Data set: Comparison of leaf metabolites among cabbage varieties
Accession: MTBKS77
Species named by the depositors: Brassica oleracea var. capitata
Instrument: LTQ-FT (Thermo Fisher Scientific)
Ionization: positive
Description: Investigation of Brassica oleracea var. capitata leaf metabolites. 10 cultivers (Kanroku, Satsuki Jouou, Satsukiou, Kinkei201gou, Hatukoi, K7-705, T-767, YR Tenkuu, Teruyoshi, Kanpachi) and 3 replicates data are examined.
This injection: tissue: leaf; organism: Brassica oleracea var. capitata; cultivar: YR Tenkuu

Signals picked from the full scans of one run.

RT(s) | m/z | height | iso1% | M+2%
1470 | 818.913 | 2.0e4 | - | -
1470 | 199.029 | 9.3e3 | - | -
1470 | 540.927 | 8.7e3 | - | -
1472 | 541.280 | 2.1e4 | - | -
1472 | 380.041 | 9.1e3 | - | -
1472 | 294.263 | 9.0e3 | - | -
1474 | 223.541 | 1.1e4 | - | -
1481 | 1119.766 | 8.8e3 | - | -
1483 | 249.206 | 1.8e4 | - | -
1483 | 224.185 | 1.5e4 | - | -
1483 | 610.295 | 1.4e4 | - | -
1485 | 309.997 | 1.3e4 | - | -
1489 | 142.097 | 9.4e3 | - | -
1491 | 1132.736 | 1.3e4 | - | -
1494 | 381.035 | 2.7e4 | - | -
1494 | 224.185 | 1.9e4 | - | -
1494 | 612.289 | 9.9e3 | - | -
1494 | 469.339 | 8.7e3 | - | -
1500 | 551.351 | 2.3e4 | - | -
1500 | 308.000 | 1.5e4 | - | -
1500 | 609.316 | 4.1e3 | - | -
1502 | 1124.596 | 7.8e3 | - | -
1502 | 236.114 | 6.6e3 | - | -
1502 | 379.044 | 5.8e3 | - | -
1502 | 626.278 | 5.8e3 | - | -
1504 | 381.035 | 2.5e4 | - | -
1507 | 541.281 | 2.5e4 | - | -
1509 | 610.273 | 2.3e4 | - | -
1509 | 382.029 | 2.2e4 | - | -
1509 | 195.087 | 1.2e4 | - | -
1509 | 811.877 | 9.0e3 | - | -
1511 | 978.296 | 2.1e4 | - | -
1511 | 540.570 | 4.5e3 | - | -
1513 | 978.263 | 3.5e4 | 44 | -
1513 | 1119.767 | 6.4e3 | - | -
1515 | 198.185 | 1.1e4 | - | -
1517 | 224.185 | 1.5e4 | - | -
1517 | 223.539 | 1.2e4 | - | -
1519 | 380.036 | 1.3e4 | - | -
1519 | 378.001 | 5.1e3 | - | -
